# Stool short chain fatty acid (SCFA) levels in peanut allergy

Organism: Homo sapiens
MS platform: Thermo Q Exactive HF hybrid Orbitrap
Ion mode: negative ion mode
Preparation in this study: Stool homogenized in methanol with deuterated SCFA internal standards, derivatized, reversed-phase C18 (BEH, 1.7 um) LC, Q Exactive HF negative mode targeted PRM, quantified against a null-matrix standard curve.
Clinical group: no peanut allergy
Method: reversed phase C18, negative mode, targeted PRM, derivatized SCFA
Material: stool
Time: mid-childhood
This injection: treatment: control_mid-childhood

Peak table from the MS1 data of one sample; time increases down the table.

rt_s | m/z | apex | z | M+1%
612 | 411.893 | 7.1e3 | - | -
612 | 369.861 | 6.7e3 | - | -
612 | 399.919 | 6.5e3 | - | -
612 | 197.922 | 6.5e3 | - | -
612 | 269.053 | 2.2e4 | - | -
612 | 271.191 | 1.5e4 | - | -
612 | 424.102 | 7.1e3 | - | -
612 | 441.126 | 6.9e3 | - | -
612 | 399.179 | 6.4e3 | - | -
613 | 200.997 | 6.6e3 | - | -
613 | 299.132 | 2.9e4 | - | -
613 | 417.112 | 1.2e4 | - | -
613 | 205.086 | 1.0e4 | - | -
613 | 242.033 | 8.0e3 | - | -
613 | 369.905 | 7.1e3 | - | -
613 | 237.076 | 7.1e3 | - | -
613 | 187.873 | 6.4e3 | - | -
613 | 297.241 | 2.5e4 | - | -
613 | 341.195 | 8.7e3 | - | -
613 | 250.144 | 7.1e3 | - | -
613 | 244.985 | 6.7e3 | - | -
614 | 174.995 | 1.1e4 | - | -
614 | 218.934 | 8.5e3 | - | -
614 | 425.162 | 7.6e3 | - | -
614 | 339.144 | 6.9e3 | - | -
614 | 338.191 | 2.6e4 | - | -
614 | 443.105 | 6.9e3 | - | -
614 | 315.833 | 6.7e3 | - | -
614 | 449.123 | 1.8e4 | - | -
614 | 287.186 | 1.1e4 | - | -
614 | 274.885 | 8.4e3 | - | -
614 | 461.123 | 7.1e3 | - | -
615 | 322.904 | 7.2e3 | - | -
615 | 285.080 | 6.4e3 | - | -
615 | 397.078 | 1.7e4 | - | -
615 | 335.172 | 1.6e4 | - | -
615 | 161.035 | 1.4e4 | - | -
615 | 371.106 | 1.1e4 | - | -
615 | 320.871 | 8.7e3 | - | -
615 | 389.891 | 7.6e3 | - | -
615 | 337.202 | 7.5e3 | - | -
615 | 181.931 | 7.2e3 | - | -
615 | 297.245 | 2.6e4 | - | -
615 | 329.170 | 8.1e3 | - | -
615 | 316.896 | 6.9e3 | - | -
615 | 180.899 | 6.7e3 | - | -
616 | 341.160 | 1.5e4 | - | -
616 | 174.996 | 1.4e4 | - | -
616 | 316.891 | 1.4e4 | - | -
616 | 463.138 | 1.2e4 | - | -
616 | 217.962 | 1.2e4 | - | -
616 | 400.909 | 7.6e3 | - | -
616 | 382.861 | 7.5e3 | - | -
616 | 209.935 | 7.3e3 | - | -
616 | 323.150 | 1.2e4 | - | -
616 | 223.901 | 8.6e3 | - | -
616 | 244.985 | 7.0e3 | - | -
617 | 318.092 | 2.1e4 | - | -
617 | 381.088 | 1.1e4 | - | -
617 | 325.901 | 7.9e3 | - | -
617 | 361.202 | 7.7e3 | - | -
617 | 297.242 | 2.6e4 | - | -
617 | 305.082 | 2.3e4 | - | -
617 | 285.170 | 1.7e4 | - | -
617 | 283.137 | 6.4e3 | - | -
617 | 253.903 | 8.6e3 | - | -
618 | 187.133 | 1.5e4 | - | -
618 | 315.073 | 1.0e4 | - | -
618 | 363.869 | 8.4e3 | - | -
618 | 245.103 | 6.6e3 | - | -
618 | 423.182 | 1.7e4 | - | -
618 | 174.914 | 1.6e4 | - | -
618 | 359.171 | 1.3e4 | - | -
618 | 323.115 | 1.2e4 | - | -
618 | 229.900 | 9.7e3 | - | -
618 | 180.929 | 9.0e3 | - | -
618 | 235.861 | 8.6e3 | - | -
618 | 256.846 | 8.4e3 | - | -
618 | 444.891 | 7.0e3 | - | -
618 | 269.139 | 1.5e4 | - | -
618 | 200.128 | 9.4e3 | - | -
618 | 343.107 | 7.8e3 | - | -
618 | 349.124 | 7.6e3 | - | -
618 | 244.985 | 6.9e3 | - | -
618 | 292.987 | 6.6e3 | - | -
618 | 281.137 | 1.7e4 | - | -
618 | 219.949 | 9.6e3 | - | -
618 | 320.871 | 6.6e3 | - | -
619 | 425.125 | 1.3e4 | - | -
619 | 342.947 | 8.3e3 | - | -
619 | 159.981 | 8.1e3 | - | -
619 | 209.935 | 6.9e3 | - | -
619 | 193.931 | 6.7e3 | - | -
619 | 425.163 | 2.9e4 | - | -
619 | 357.155 | 2.5e4 | - | -
619 | 455.122 | 2.4e4 | - | -
619 | 414.153 | 1.2e4 | - | -
619 | 482.141 | 9.4e3 | - | -
619 | 457.120 | 8.6e3 | - | -
619 | 313.175 | 8.1e3 | - | -
619 | 228.960 | 6.4e3 | - | -
620 | 159.102 | 7.9e3 | - | -
620 | 221.081 | 7.7e3 | - | -
620 | 477.106 | 6.5e3 | - | -
620 | 215.009 | 2.2e4 | - | -
620 | 384.069 | 9.4e3 | - | -
620 | 344.088 | 8.7e3 | - | -
620 | 386.172 | 8.0e3 | - | -
620 | 288.914 | 6.6e3 | - | -
620 | 315.160 | 2.3e4 | - | -
621 | 215.051 | 1.7e4 | - | -
621 | 250.144 | 8.5e3 | - | -
621 | 187.941 | 7.4e3 | - | -
621 | 253.144 | 7.1e3 | - | -
621 | 283.152 | 1.1e4 | - | -
621 | 327.217 | 1.0e4 | - | -
621 | 396.154 | 7.7e3 | - | -
621 | 353.143 | 2.6e4 | 1 | 29
621 | 297.244 | 2.4e4 | - | -
621 | 430.860 | 8.5e3 | - | -
621 | 241.105 | 6.9e3 | - | -
622 | 356.198 | 2.8e4 | - | -
622 | 361.165 | 1.4e4 | - | -
622 | 339.181 | 1.3e4 | - | -
622 | 255.160 | 7.7e3 | - | -
622 | 174.996 | 1.5e4 | - | -
622 | 458.861 | 6.8e3 | - | -
622 | 367.146 | 6.4e3 | - | -
622 | 215.165 | 2.3e4 | - | -
622 | 379.079 | 1.1e4 | - | -
622 | 357.191 | 9.0e3 | - | -
622 | 394.138 | 7.7e3 | - | -
622 | 243.956 | 7.5e3 | - | -
622 | 250.047 | 7.1e3 | - | -
622 | 316.896 | 7.1e3 | - | -
622 | 246.164 | 6.9e3 | - | -
623 | 322.904 | 7.0e3 | - | -
623 | 199.133 | 6.4e3 | - | -
623 | 253.903 | 7.9e3 | - | -
623 | 285.207 | 8.1e3 | - | -
623 | 441.126 | 6.5e3 | - | -
623 | 217.144 | 8.3e3 | - | -
624 | 271.191 | 7.7e3 | - | -
624 | 187.873 | 7.4e3 | - | -
624 | 181.931 | 7.2e3 | - | -
624 | 218.934 | 7.9e3 | - | -
624 | 314.168 | 7.8e3 | - | -
624 | 433.093 | 1.1e4 | - | -
624 | 342.947 | 7.5e3 | - | -
624 | 337.184 | 6.9e3 | - | -
624 | 341.196 | 6.3e3 | - | -
625 | 191.027 | 7.7e3 | - | -
625 | 247.890 | 7.2e3 | - | -
626 | 309.856 | 7.3e3 | - | -
626 | 209.935 | 7.8e3 | - | -
626 | 340.166 | 6.5e3 | - | -
626 | 283.155 | 1.1e4 | - | -
626 | 377.140 | 9.2e3 | - | -
626 | 257.139 | 8.9e3 | - | -
626 | 203.056 | 7.9e3 | - | -
626 | 392.869 | 7.0e3 | - | -
626 | 219.949 | 6.6e3 | - | -
626 | 221.081 | 2.3e4 | - | -
626 | 299.186 | 2.3e4 | - | -
626 | 397.223 | 1.3e4 | - | -
626 | 389.891 | 7.2e3 | - | -
626 | 259.909 | 6.9e3 | - | -
626 | 179.902 | 6.7e3 | - | -
627 | 385.169 | 2.5e4 | - | -
627 | 360.858 | 8.1e3 | - | -
627 | 216.853 | 7.0e3 | - | -
627 | 484.220 | 8.6e3 | - | -
627 | 351.218 | 8.5e3 | - | -
627 | 263.889 | 7.5e3 | - | -
627 | 426.848 | 6.4e3 | - | -
627 | 397.116 | 1.1e4 | - | -
627 | 215.092 | 7.4e3 | - | -
627 | 447.127 | 1.2e4 | - | -
627 | 458.861 | 7.8e3 | - | -
628 | 329.089 | 8.1e3 | - | -
628 | 286.908 | 7.5e3 | - | -
628 | 430.860 | 7.2e3 | - | -
628 | 256.846 | 6.8e3 | - | -
628 | 394.891 | 6.6e3 | - | -
628 | 358.177 | 1.5e4 | - | -
628 | 287.223 | 1.3e4 | - | -
628 | 181.016 | 9.0e3 | - | -
628 | 432.865 | 7.2e3 | - | -
629 | 356.924 | 8.0e3 | - | -
629 | 187.941 | 6.7e3 | - | -
629 | 299.128 | 1.6e4 | - | -
629 | 323.150 | 8.5e3 | - | -
629 | 283.118 | 6.9e3 | - | -
630 | 359.171 | 2.1e4 | - | -
630 | 174.001 | 7.7e3 | - | -
630 | 459.884 | 6.7e3 | - | -
630 | 174.914 | 1.5e4 | - | -
630 | 353.179 | 6.7e3 | - | -
630 | 243.956 | 6.5e3 | - | -
630 | 178.814 | 6.4e3 | - | -
